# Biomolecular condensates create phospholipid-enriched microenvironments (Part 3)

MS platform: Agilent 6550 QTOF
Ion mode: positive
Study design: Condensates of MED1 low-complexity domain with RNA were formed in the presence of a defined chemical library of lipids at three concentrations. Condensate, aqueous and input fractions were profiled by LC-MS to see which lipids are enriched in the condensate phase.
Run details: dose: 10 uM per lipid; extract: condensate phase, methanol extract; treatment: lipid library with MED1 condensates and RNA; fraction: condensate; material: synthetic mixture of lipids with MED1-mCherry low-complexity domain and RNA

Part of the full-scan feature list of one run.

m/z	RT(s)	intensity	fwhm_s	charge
309.206	1128	8.8e3	148	-
286.240	1128	2.9e3	69	-
439.389	1128	2.8e3	100	-
247.134	1128	2.5e3	6	-
311.194	1129	5.6e3	14	-
225.145	1129	4.7e3	12	-
238.145	1129	4.2e3	69	-
371.256	1129	3.2e3	15	-
325.310	1129	3.1e3	100	-
181.122	1129	3.0e3	46	-
229.143	1129	2.8e3	7	-
373.270	1129	2.5e3	81	-
252.161	1129	2.4e3	68	-
397.342	1130	3.8e3	106	-
267.195	1130	3.3e3	104	-
328.214	1130	3.0e3	18	-
415.244	1131	3.3e3	46	-
227.128	1131	3.3e3	44	-
60.044	1132	4.9e3	112	-
204.123	1132	4.7e3	71	-
271.227	1132	4.6e3	84	-
421.334	1132	3.8e3	15	-
195.137	1132	3.3e3	75	-
341.308	1132	3.2e3	73	-
143.118	1134	8.0e3	70	-
283.263	1134	5.2e3	129	-
368.096	1135	9.1e3	162	-
363.253	1135	4.7e3	114	-
327.291	1135	4.5e3	52	-
227.165	1135	4.2e3	112	-
203.106	1135	4.1e3	35	-
311.294	1135	3.6e3	108	-
278.195	1136	3.0e4	443	-
215.128	1136	4.1e3	66	-
251.237	1137	1.6e4	294	-
255.195	1137	4.8e3	113	-
297.279	1138	4.6e3	116	-
371.319	1139	7.9e3	103	-
323.186	1139	6.3e3	133	-
395.255	1139	5.2e3	43	-
